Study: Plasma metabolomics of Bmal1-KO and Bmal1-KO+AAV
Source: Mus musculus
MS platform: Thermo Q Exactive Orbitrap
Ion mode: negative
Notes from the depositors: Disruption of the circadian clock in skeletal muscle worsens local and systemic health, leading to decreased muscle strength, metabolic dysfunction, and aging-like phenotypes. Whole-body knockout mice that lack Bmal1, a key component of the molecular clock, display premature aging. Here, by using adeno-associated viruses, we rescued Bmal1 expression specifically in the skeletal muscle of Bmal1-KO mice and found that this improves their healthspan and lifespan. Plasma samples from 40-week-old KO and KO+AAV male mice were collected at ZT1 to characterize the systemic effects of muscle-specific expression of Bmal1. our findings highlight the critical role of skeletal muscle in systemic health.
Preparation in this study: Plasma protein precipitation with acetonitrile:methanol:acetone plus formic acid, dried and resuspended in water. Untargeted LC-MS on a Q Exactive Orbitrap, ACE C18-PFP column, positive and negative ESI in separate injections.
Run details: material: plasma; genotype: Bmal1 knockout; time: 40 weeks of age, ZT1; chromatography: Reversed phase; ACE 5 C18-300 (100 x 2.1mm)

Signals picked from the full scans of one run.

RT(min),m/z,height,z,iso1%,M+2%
8.26,219.844,9.2e4,-,-,-
8.26,255.822,5.6e5,-,-,-
8.26,257.818,5.2e5,-,-,-
8.26,280.993,5.0e5,-,-,-
8.26,514.980,2.9e5,1,23,-
8.26,201.803,2.5e5,-,-,-
8.26,103.040,2.0e5,-,-,-
8.26,259.815,2.0e5,-,-,-
8.26,187.860,1.6e5,-,-,-
8.26,193.815,1.1e5,-,-,-
8.27,228.960,1.0e5,-,-,-
8.27,728.136,4.9e5,1,39,22
8.27,462.968,2.1e5,-,-,-
8.27,325.981,1.3e5,-,-,-
8.27,216.003,1.0e5,-,-,-
8.27,261.123,9.5e4,-,-,-
8.27,705.060,3.8e5,1,34,26
8.27,261.007,3.8e5,-,-,-
8.27,341.960,3.6e5,-,-,-
8.27,681.983,2.7e5,1,40,27
8.27,281.984,2.3e5,-,-,-
8.27,700.104,2.2e5,1,17,-
8.27,243.990,2.1e5,-,-,-
8.27,156.030,1.6e5,-,-,-
8.27,655.047,1.5e5,1,27,-
8.27,660.001,1.5e5,-,-,-
8.27,508.963,1.2e5,-,-,-
8.27,96.960,1.1e5,-,-,-
8.27,256.955,9.8e4,-,-,-
8.28,404.192,4.4e5,-,-,-
8.28,672.075,2.3e5,1,19,-
8.28,81.952,1.7e5,-,-,-
8.28,617.201,1.5e5,1,22,-
8.28,271.958,1.5e5,-,-,-
8.28,345.055,1.4e5,-,-,-
8.28,327.044,1.4e5,-,-,-
8.28,683.080,1.1e5,1,29,-
8.28,677.030,1.1e5,-,-,-
8.28,80.964,3.9e5,-,-,-
8.28,442.038,1.1e5,-,-,-
8.28,357.931,2.6e5,-,-,-
8.28,212.265,2.0e5,-,-,-
8.28,90.027,1.6e5,-,-,-
8.28,295.963,1.4e5,-,-,-
8.28,211.744,1.2e5,-,-,-
8.28,644.120,1.1e5,-,-,-
8.28,124.955,1.0e5,-,-,-
8.29,210.993,1.8e5,-,-,-
8.29,262.091,2.8e5,-,-,-
8.29,641.103,1.3e5,-,-,-
8.29,286.089,1.9e5,-,-,-
8.30,360.070,4.1e5,1,17,-
8.30,573.078,2.0e5,-,-,-
8.30,212.324,1.2e5,-,-,-
8.30,217.107,1.1e5,-,-,-
8.30,356.098,1.5e5,-,-,-
8.30,179.035,1.4e5,-,-,-
8.30,162.056,1.3e5,-,-,-
8.30,493.983,1.1e5,-,-,-
8.31,283.069,2.1e5,1,20,-
8.31,170.833,1.7e5,-,-,-
8.31,172.830,1.2e5,-,-,-
8.31,168.836,1.1e5,-,-,-
8.31,385.114,1.8e5,-,-,-
8.31,212.320,1.3e5,-,-,-
8.31,269.961,3.6e5,-,-,-
8.31,211.679,1.0e5,-,-,-
8.32,304.122,1.8e5,1,14,-
8.32,347.977,5.7e5,1,13,4
8.32,296.979,2.2e5,-,-,-
8.32,388.011,9.6e4,-,-,-
8.33,324.015,2.1e5,1,14,-
8.34,153.019,8.2e5,1,7,-
8.34,317.033,6.1e5,1,16,3
8.34,256.065,1.6e5,1,15,-
8.34,224.002,9.4e4,-,-,-
8.34,340.994,2.0e5,1,15,-
8.34,193.050,1.3e5,1,13,-
8.35,317.124,6.2e5,1,15,-
8.35,239.997,5.1e5,1,9,-
8.36,269.100,5.9e5,1,14,-
8.36,214.108,2.4e5,1,11,-
8.36,248.960,2.3e5,-,-,-
8.36,237.077,9.4e4,1,12,-
8.36,274.112,1.1e5,1,15,-
8.38,246.038,9.8e4,1,13,-
8.38,229.144,4.7e5,1,13,-
8.38,174.023,1.9e5,-,-,-
8.38,287.186,1.3e5,1,16,-
8.38,433.113,3.8e5,1,21,4
8.38,190.928,3.2e5,-,-,-
8.38,222.026,2.9e5,1,7,9
8.38,307.140,2.8e5,1,15,-
8.38,220.061,2.3e5,1,12,-
8.38,222.977,9.4e4,-,-,-
8.39,190.051,4.3e5,1,12,-
8.39,146.938,3.1e5,-,-,-
8.39,170.082,1.5e5,1,11,-
8.39,215.032,1.1e5,-,-,-
8.39,152.035,1.2e5,1,8,-
